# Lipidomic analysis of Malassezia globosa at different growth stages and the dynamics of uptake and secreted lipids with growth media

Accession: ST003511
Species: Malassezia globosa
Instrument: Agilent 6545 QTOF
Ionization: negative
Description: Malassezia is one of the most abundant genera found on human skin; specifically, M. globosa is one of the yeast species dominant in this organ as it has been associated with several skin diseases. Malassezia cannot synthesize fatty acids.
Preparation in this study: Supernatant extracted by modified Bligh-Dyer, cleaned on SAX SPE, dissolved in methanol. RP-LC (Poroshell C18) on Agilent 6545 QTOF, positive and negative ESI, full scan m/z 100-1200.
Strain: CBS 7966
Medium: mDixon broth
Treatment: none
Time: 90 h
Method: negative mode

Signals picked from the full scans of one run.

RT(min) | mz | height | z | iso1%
2.37 | 178.017 | 8.9e2 | - | -
2.41 | 339.327 | 8.5e2 | - | -
2.42 | 187.003 | 9.6e2 | - | -
2.42 | 129.021 | 8.5e2 | - | -
2.46 | 182.922 | 8.4e2 | - | -
2.48 | 132.013 | 1.6e3 | - | -
2.48 | 121.041 | 9.4e2 | - | -
2.48 | 132.879 | 8.5e2 | - | -
2.49 | 114.936 | 1.3e3 | - | -
2.51 | 221.800 | 1.0e3 | - | -
2.51 | 180.923 | 9.4e2 | - | -
2.52 | 203.017 | 1.7e3 | - | -
2.52 | 146.964 | 1.2e3 | - | -
2.52 | 105.017 | 1.2e3 | - | -
2.52 | 179.014 | 1.0e3 | - | -
2.53 | 221.024 | 1.2e3 | - | -
2.56 | 264.967 | 1.1e3 | - | -
2.56 | 174.007 | 9.8e2 | - | -
2.56 | 115.020 | 8.6e2 | - | -
2.57 | 249.021 | 1.2e3 | - | -
2.59 | 176.020 | 1.2e3 | - | -
2.62 | 138.859 | 1.2e3 | - | -
2.65 | 247.024 | 8.3e2 | - | -
2.65 | 969.004 | 9.3e2 | - | -
2.66 | 129.020 | 1.2e3 | - | -
2.67 | 248.024 | 1.1e3 | - | -
2.68 | 182.989 | 9.4e2 | - | -
2.70 | 119.025 | 1.2e3 | - | -
2.70 | 225.796 | 9.6e2 | - | -
2.70 | 983.994 | 9.1e2 | - | -
2.76 | 107.025 | 1.3e3 | - | -
2.76 | 175.022 | 8.4e2 | - | -
2.76 | 225.794 | 9.0e2 | - | -
2.81 | 339.328 | 9.9e2 | - | -
2.82 | 180.923 | 1.1e3 | - | -
2.83 | 220.027 | 1.2e3 | - | -
2.83 | 114.936 | 1.1e3 | - | -
2.83 | 957.969 | 9.8e2 | - | -
2.85 | 177.017 | 1.3e3 | - | -
2.85 | 174.025 | 8.3e2 | - | -
2.86 | 130.041 | 8.7e2 | - | -
2.87 | 122.035 | 8.5e2 | - | -
2.88 | 419.282 | 1.8e3 | - | -
2.88 | 116.025 | 1.8e3 | - | -
2.89 | 132.879 | 9.7e2 | - | -
2.90 | 147.009 | 9.5e2 | - | -
2.90 | 133.041 | 8.4e2 | - | -
2.93 | 146.966 | 1.0e3 | - | -
2.94 | 219.029 | 1.0e3 | - | -
2.95 | 155.874 | 1.6e3 | - | -
2.96 | 109.041 | 1.8e3 | - | -
2.97 | 179.013 | 8.8e2 | - | -
2.98 | 246.027 | 8.3e2 | - | -
3.02 | 146.965 | 9.7e2 | - | -
3.04 | 105.017 | 9.1e2 | - | -
3.04 | 174.024 | 8.6e2 | - | -
3.06 | 119.026 | 1.0e3 | - | -
3.09 | 218.030 | 1.1e3 | - | -
3.12 | 130.000 | 8.8e2 | - | -
3.14 | 246.025 | 1.3e3 | - | -
3.16 | 175.004 | 9.8e2 | - | -
3.16 | 119.025 | 1.3e3 | - | -
3.18 | 127.897 | 8.3e2 | - | -
3.22 | 1033.920 | 9.1e2 | 1 | 50
3.23 | 106.041 | 8.3e2 | - | -
3.28 | 955.971 | 1.8e3 | - | -
3.28 | 219.029 | 1.3e3 | - | -
3.28 | 134.877 | 8.5e2 | - | -
3.29 | 146.965 | 9.3e2 | - | -
3.30 | 248.024 | 1.1e3 | - | -
3.31 | 247.024 | 8.7e2 | - | -
3.31 | 233.009 | 8.5e2 | - | -
3.32 | 264.967 | 8.3e2 | - | -
3.32 | 174.828 | 1.6e3 | - | -
3.32 | 160.008 | 9.9e2 | - | -
3.34 | 179.015 | 9.0e2 | - | -
3.34 | 218.031 | 1.2e3 | - | -
3.36 | 130.996 | 1.3e3 | - | -
3.39 | 147.009 | 8.6e2 | - | -
3.42 | 421.297 | 1.6e3 | 1 | 43
3.42 | 375.292 | 1.0e3 | 1 | 40
3.42 | 187.003 | 1.0e3 | - | -
3.44 | 161.005 | 1.0e3 | - | -
3.45 | 220.027 | 1.3e3 | - | -
3.45 | 221.024 | 1.7e3 | - | -
3.47 | 163.908 | 8.3e2 | - | -
3.54 | 114.936 | 8.4e2 | - | -
3.62 | 174.025 | 8.9e2 | - | -
3.66 | 247.024 | 1.0e3 | - | -
3.68 | 121.041 | 9.2e2 | - | -
3.69 | 175.022 | 1.2e3 | - | -
3.77 | 246.027 | 1.0e3 | - | -
3.79 | 221.800 | 1.2e3 | - | -
3.79 | 186.007 | 1.0e3 | - | -
3.80 | 225.796 | 1.1e3 | - | -
3.80 | 140.026 | 9.3e2 | - | -
3.81 | 104.997 | 1.3e3 | - | -
3.82 | 107.025 | 1.3e3 | - | -
3.84 | 175.004 | 1.6e3 | - | -
3.85 | 115.921 | 9.5e2 | - | -
3.86 | 130.000 | 8.6e2 | - | -
3.88 | 155.875 | 1.4e3 | - | -
3.89 | 182.989 | 9.9e2 | - | -
3.89 | 220.027 | 1.5e3 | - | -
3.93 | 983.992 | 1.3e3 | - | -
3.97 | 138.860 | 8.3e2 | - | -
3.98 | 339.328 | 8.8e2 | - | -
3.98 | 180.923 | 8.7e2 | - | -
3.99 | 225.796 | 9.5e2 | - | -
3.99 | 247.023 | 1.0e3 | - | -
4.00 | 190.019 | 9.3e2 | - | -
4.00 | 129.020 | 8.5e2 | - | -
4.01 | 119.025 | 1.2e3 | - | -
4.03 | 182.988 | 1.0e3 | - | -
4.04 | 190.019 | 1.0e3 | - | -
4.06 | 113.003 | 1.0e3 | - | -
4.06 | 218.032 | 9.8e2 | - | -
4.08 | 247.025 | 1.1e3 | - | -
4.09 | 146.965 | 8.9e2 | - | -
4.10 | 271.229 | 1.7e3 | - | -
4.10 | 247.023 | 8.7e2 | - | -
4.13 | 105.017 | 1.2e3 | - | -
4.14 | 130.996 | 1.2e3 | - | -
4.15 | 263.036 | 8.6e2 | - | -
4.15 | 293.180 | 8.4e2 | - | -
4.16 | 156.013 | 8.8e2 | - | -
4.17 | 179.014 | 1.0e3 | - | -
4.18 | 206.014 | 9.7e2 | - | -
4.18 | 149.004 | 1.0e3 | - | -
4.19 | 249.021 | 1.3e3 | - | -
4.20 | 174.024 | 1.3e3 | - | -
4.23 | 103.001 | 8.7e2 | - | -
4.24 | 119.025 | 1.4e3 | - | -
4.26 | 219.029 | 1.2e3 | - | -
4.26 | 130.000 | 1.0e3 | - | -
4.28 | 221.023 | 1.1e3 | - | -
4.30 | 161.005 | 1.0e3 | - | -
4.31 | 175.022 | 1.1e3 | - | -
4.33 | 134.877 | 8.6e2 | - | -
4.36 | 220.027 | 1.3e3 | - | -
4.36 | 146.965 | 9.7e2 | - | -
4.37 | 465.308 | 8.5e2 | - | -
4.39 | 255.234 | 1.3e3 | - | -
4.39 | 147.009 | 1.2e3 | - | -
4.41 | 116.025 | 1.2e3 | - | -
4.42 | 190.019 | 9.0e2 | - | -
4.45 | 518.372 | 1.8e3 | 1 | 46
4.46 | 175.004 | 1.2e3 | - | -
4.47 | 155.874 | 1.3e3 | - | -
4.48 | 201.022 | 1.8e3 | - | -
4.49 | 271.229 | 1.5e3 | - | -
4.50 | 218.033 | 1.4e3 | - | -
4.50 | 187.003 | 8.4e2 | - | -
4.51 | 284.268 | 8.3e2 | - | -
4.51 | 171.832 | 1.3e3 | - | -
4.55 | 246.027 | 1.2e3 | - | -
4.57 | 138.860 | 8.5e2 | - | -
4.58 | 174.024 | 8.5e2 | - | -
4.61 | 103.002 | 8.8e2 | - | -
4.61 | 132.879 | 8.4e2 | - | -
4.66 | 983.993 | 9.7e2 | - | -
4.66 | 107.025 | 1.3e3 | - | -
4.68 | 129.021 | 1.2e3 | - | -
4.68 | 245.029 | 8.4e2 | - | -
4.69 | 173.830 | 1.0e3 | - | -
4.70 | 191.016 | 1.0e3 | - | -
4.70 | 232.012 | 1.4e3 | - | -
4.71 | 105.017 | 8.9e2 | - | -
4.74 | 157.872 | 9.3e2 | - | -
4.75 | 219.030 | 1.0e3 | - | -
4.75 | 109.041 | 1.5e3 | - | -
4.76 | 233.009 | 1.2e3 | - | -
4.78 | 161.004 | 9.0e2 | - | -
4.79 | 177.017 | 1.2e3 | - | -
4.79 | 103.002 | 9.3e2 | - | -
4.79 | 190.019 | 9.1e2 | - | -
4.81 | 116.025 | 1.1e3 | - | -
4.82 | 246.026 | 1.4e3 | - | -
4.84 | 113.003 | 1.1e3 | - | -
4.84 | 957.966 | 1.0e3 | - | -
4.87 | 114.936 | 1.3e3 | - | -
4.90 | 220.026 | 1.3e3 | - | -
4.91 | 1036.028 | 8.9e2 | - | -
4.93 | 175.021 | 1.5e3 | - | -
4.93 | 247.025 | 9.8e2 | - | -
4.93 | 262.039 | 8.3e2 | - | -
4.94 | 1055.867 | 1.2e3 | - | -
4.95 | 221.024 | 1.1e3 | - | -
4.97 | 293.179 | 1.1e3 | - | -
5.01 | 105.017 | 1.4e3 | - | -
5.01 | 190.019 | 8.6e2 | - | -
5.02 | 174.024 | 1.1e3 | - | -
5.03 | 160.008 | 1.1e3 | - | -
5.05 | 781.565 | 8.5e2 | - | -
5.05 | 230.014 | 1.0e3 | - | -
5.07 | 245.030 | 8.5e2 | - | -
5.08 | 104.997 | 1.1e3 | - | -
5.08 | 146.012 | 9.0e2 | - | -
5.09 | 248.024 | 1.6e3 | - | -
5.10 | 221.800 | 9.1e2 | - | -
5.12 | 146.908 | 9.4e2 | - | -
5.12 | 177.017 | 1.1e3 | - | -
5.12 | 113.002 | 8.4e2 | - | -
5.13 | 293.178 | 1.0e3 | - | -
5.13 | 219.029 | 1.5e3 | - | -
5.14 | 112.007 | 8.6e2 | - | -
5.15 | 247.022 | 1.4e3 | - | -
5.16 | 235.023 | 8.5e2 | - | -
5.17 | 109.041 | 1.5e3 | - | -
5.19 | 263.037 | 9.8e2 | - | -
5.20 | 176.020 | 1.2e3 | - | -
5.21 | 177.016 | 1.0e3 | - | -
5.22 | 138.859 | 1.1e3 | - | -
5.22 | 160.009 | 1.0e3 | - | -
5.25 | 161.005 | 9.8e2 | - | -
5.25 | 163.909 | 8.6e2 | - | -
5.27 | 265.150 | 9.0e2 | - | -
5.27 | 797.559 | 1.8e3 | 1 | 55
5.27 | 146.964 | 8.4e2 | - | -
5.28 | 156.016 | 8.5e2 | - | -
5.29 | 192.014 | 9.1e2 | - | -
5.30 | 301.218 | 1.7e3 | 1 | 31
5.33 | 104.997 | 1.0e3 | - | -
5.34 | 171.832 | 1.7e3 | - | -
5.36 | 1055.866 | 1.1e3 | - | -
5.36 | 103.002 | 8.5e2 | - | -
5.43 | 247.024 | 1.2e3 | - | -
5.46 | 969.006 | 8.3e2 | - | -
5.47 | 220.027 | 1.1e3 | - | -
5.48 | 176.020 | 1.4e3 | - | -
5.52 | 175.021 | 1.5e3 | - | -
5.57 | 130.000 | 1.1e3 | - | -
5.57 | 174.024 | 1.1e3 | - | -
5.58 | 173.829 | 8.4e2 | - | -
5.60 | 167.836 | 1.3e3 | - | -
5.61 | 112.007 | 9.3e2 | - | -
5.63 | 186.007 | 1.4e3 | - | -
5.64 | 109.041 | 1.2e3 | - | -
5.64 | 107.025 | 1.0e3 | - | -
5.67 | 207.011 | 8.7e2 | - | -
5.68 | 206.014 | 8.3e2 | - | -
5.71 | 245.028 | 9.6e2 | - | -
5.77 | 161.004 | 1.1e3 | - | -
5.78 | 227.202 | 1.3e3 | - | -
5.79 | 176.020 | 8.8e2 | - | -
5.80 | 169.834 | 1.8e3 | - | -
5.80 | 127.897 | 8.5e2 | - | -
5.81 | 157.872 | 1.0e3 | - | -
5.81 | 149.004 | 8.8e2 | - | -
5.84 | 105.017 | 1.3e3 | - | -
5.85 | 232.012 | 1.4e3 | - | -
5.85 | 147.009 | 1.1e3 | - | -
5.86 | 116.026 | 1.5e3 | - | -
5.90 | 156.014 | 8.9e2 | - | -
5.91 | 104.997 | 1.1e3 | - | -
5.91 | 177.017 | 1.2e3 | - | -
5.92 | 234.026 | 9.3e2 | - | -
5.93 | 207.011 | 8.9e2 | - | -
5.94 | 340.286 | 1.8e3 | 1 | 37
5.97 | 186.007 | 1.2e3 | - | -
5.97 | 221.025 | 1.2e3 | - | -
5.97 | 146.012 | 1.1e3 | - | -
5.99 | 247.027 | 8.3e2 | - | -
5.99 | 246.026 | 1.4e3 | - | -
5.99 | 171.831 | 1.2e3 | - | -
5.99 | 263.036 | 9.5e2 | - | -
6.00 | 174.025 | 1.2e3 | - | -
6.07 | 104.997 | 1.1e3 | - | -
6.08 | 218.015 | 9.0e2 | - | -
6.12 | 247.026 | 1.1e3 | - | -
6.14 | 217.035 | 9.2e2 | - | -
6.15 | 225.795 | 8.8e2 | - | -
6.16 | 103.001 | 1.1e3 | - | -
6.16 | 247.023 | 1.1e3 | - | -
6.18 | 160.008 | 1.2e3 | - | -
6.19 | 143.901 | 8.5e2 | - | -
6.20 | 231.011 | 1.1e3 | - | -
6.22 | 262.039 | 9.2e2 | - | -
6.22 | 171.832 | 8.7e2 | - | -
6.23 | 247.024 | 1.1e3 | - | -
6.24 | 104.021 | 8.8e2 | - | -
6.25 | 245.029 | 9.9e2 | - | -
6.27 | 149.004 | 9.3e2 | - | -
6.28 | 155.874 | 1.1e3 | - | -
6.28 | 221.025 | 1.1e3 | - | -
6.28 | 300.264 | 1.0e3 | - | -
6.31 | 207.010 | 9.2e2 | - | -
6.33 | 233.009 | 1.8e3 | - | -
6.33 | 247.025 | 1.5e3 | - | -
6.33 | 174.023 | 1.2e3 | - | -
6.33 | 146.012 | 1.3e3 | - | -
6.34 | 148.008 | 1.0e3 | - | -
6.34 | 147.009 | 1.6e3 | - | -
6.35 | 156.014 | 1.6e3 | - | -
6.35 | 234.026 | 1.1e3 | - | -
6.36 | 248.025 | 1.5e3 | - | -
6.36 | 186.007 | 1.3e3 | - | -
6.37 | 177.016 | 1.2e3 | - | -
6.37 | 119.025 | 1.2e3 | - | -
6.37 | 219.029 | 1.8e3 | - | -
6.38 | 160.007 | 9.6e2 | - | -
6.39 | 201.023 | 1.5e3 | - | -
6.39 | 191.015 | 1.1e3 | - | -
6.39 | 175.021 | 1.5e3 | - | -
6.40 | 187.004 | 1.7e3 | - | -
6.40 | 112.007 | 8.8e2 | - | -
6.42 | 429.268 | 9.8e2 | - | -
6.43 | 109.041 | 1.4e3 | - | -
6.43 | 139.007 | 1.3e3 | - | -
6.43 | 417.323 | 1.2e3 | - | -
6.43 | 116.026 | 1.2e3 | - | -
6.43 | 253.217 | 1.1e3 | - | -
6.43 | 239.060 | 1.5e3 | 1 | 25
6.43 | 423.295 | 1.4e3 | 1 | 26
6.43 | 265.148 | 9.5e2 | - | -
6.44 | 293.179 | 1.7e3 | 1 | 28
6.44 | 223.028 | 1.3e3 | - | -
6.44 | 313.219 | 1.0e3 | - | -
6.44 | 421.228 | 1.6e3 | - | -
6.44 | 395.264 | 8.8e2 | - | -
6.45 | 409.279 | 1.6e3 | 1 | 33
6.45 | 165.041 | 8.6e2 | - | -
6.48 | 177.017 | 8.8e2 | - | -
6.50 | 246.027 | 1.2e3 | - | -
6.51 | 471.382 | 9.1e2 | - | -
6.51 | 207.010 | 9.0e2 | - | -
6.53 | 235.023 | 1.0e3 | - | -
6.53 | 128.998 | 9.2e2 | - | -
6.55 | 245.030 | 1.1e3 | - | -
6.55 | 340.204 | 1.1e3 | - | -
6.55 | 299.260 | 1.1e3 | - | -
6.59 | 220.028 | 1.4e3 | - | -
6.59 | 983.993 | 8.4e2 | - | -
6.60 | 112.006 | 1.1e3 | - | -
6.61 | 429.268 | 8.3e2 | - | -
6.63 | 781.563 | 1.0e3 | 1 | 39
6.66 | 1036.995 | 8.5e2 | - | -
6.66 | 467.246 | 9.1e2 | - | -
6.68 | 482.263 | 8.5e2 | - | -
6.68 | 241.218 | 9.7e2 | - | -
6.71 | 249.021 | 1.6e3 | - | -
6.71 | 159.021 | 9.1e2 | - | -
6.73 | 230.014 | 1.1e3 | - | -
6.73 | 206.016 | 9.1e2 | - | -
6.74 | 248.025 | 1.7e3 | - | -
6.75 | 159.032 | 9.2e2 | - | -
6.75 | 105.017 | 1.2e3 | - | -
6.75 | 231.012 | 9.8e2 | - | -
6.78 | 173.011 | 1.4e3 | - | -
6.78 | 128.998 | 9.6e2 | - | -
6.78 | 192.014 | 9.4e2 | - | -
6.78 | 203.034 | 9.0e2 | - | -
6.80 | 191.016 | 1.4e3 | - | -
6.80 | 176.020 | 1.0e3 | - | -
6.80 | 471.382 | 9.8e2 | - | -
6.81 | 147.009 | 1.7e3 | - | -
6.81 | 337.206 | 8.3e2 | - | -
6.82 | 175.021 | 1.6e3 | - | -
6.82 | 105.017 | 1.4e3 | - | -
6.82 | 104.997 | 1.1e3 | - | -
6.83 | 121.041 | 9.7e2 | - | -
6.84 | 104.021 | 1.2e3 | - | -
6.84 | 148.008 | 8.8e2 | - | -
6.84 | 186.007 | 1.5e3 | - | -
6.84 | 443.351 | 8.8e2 | - | -
6.85 | 159.022 | 9.5e2 | - | -
6.86 | 115.920 | 1.5e3 | - | -
6.87 | 174.829 | 1.4e3 | - | -
6.88 | 119.025 | 9.2e2 | - | -
6.90 | 206.014 | 9.8e2 | - | -
6.91 | 230.014 | 1.1e3 | - | -
6.92 | 284.268 | 8.7e2 | - | -
6.93 | 218.031 | 1.7e3 | - | -
6.93 | 146.012 | 1.2e3 | - | -
6.93 | 221.009 | 9.8e2 | - | -
6.93 | 234.026 | 9.6e2 | - | -
6.94 | 112.006 | 1.2e3 | - | -
6.94 | 103.002 | 1.5e3 | - | -
6.94 | 104.997 | 1.4e3 | - | -
6.94 | 202.998 | 8.8e2 | - | -
6.95 | 182.988 | 1.3e3 | - | -
6.96 | 246.027 | 1.8e3 | - | -
6.96 | 245.030 | 9.0e2 | - | -
6.96 | 160.009 | 8.5e2 | - | -
6.97 | 156.014 | 1.1e3 | - | -
6.98 | 106.041 | 8.7e2 | - | -
6.99 | 339.328 | 1.1e3 | - | -
6.99 | 128.001 | 9.1e2 | - | -
6.99 | 113.003 | 1.7e3 | - | -
6.99 | 661.507 | 1.3e3 | 1 | 48
7.01 | 149.004 | 1.0e3 | - | -
7.01 | 246.064 | 8.4e2 | - | -
7.04 | 156.015 | 1.5e3 | - | -
7.04 | 220.028 | 1.0e3 | - | -
7.04 | 104.001 | 8.6e2 | - | -
7.05 | 186.007 | 1.7e3 | - | -
7.05 | 235.023 | 1.1e3 | - | -
7.05 | 247.025 | 1.7e3 | - | -
7.06 | 176.020 | 9.8e2 | - | -
7.06 | 230.015 | 8.7e2 | - | -
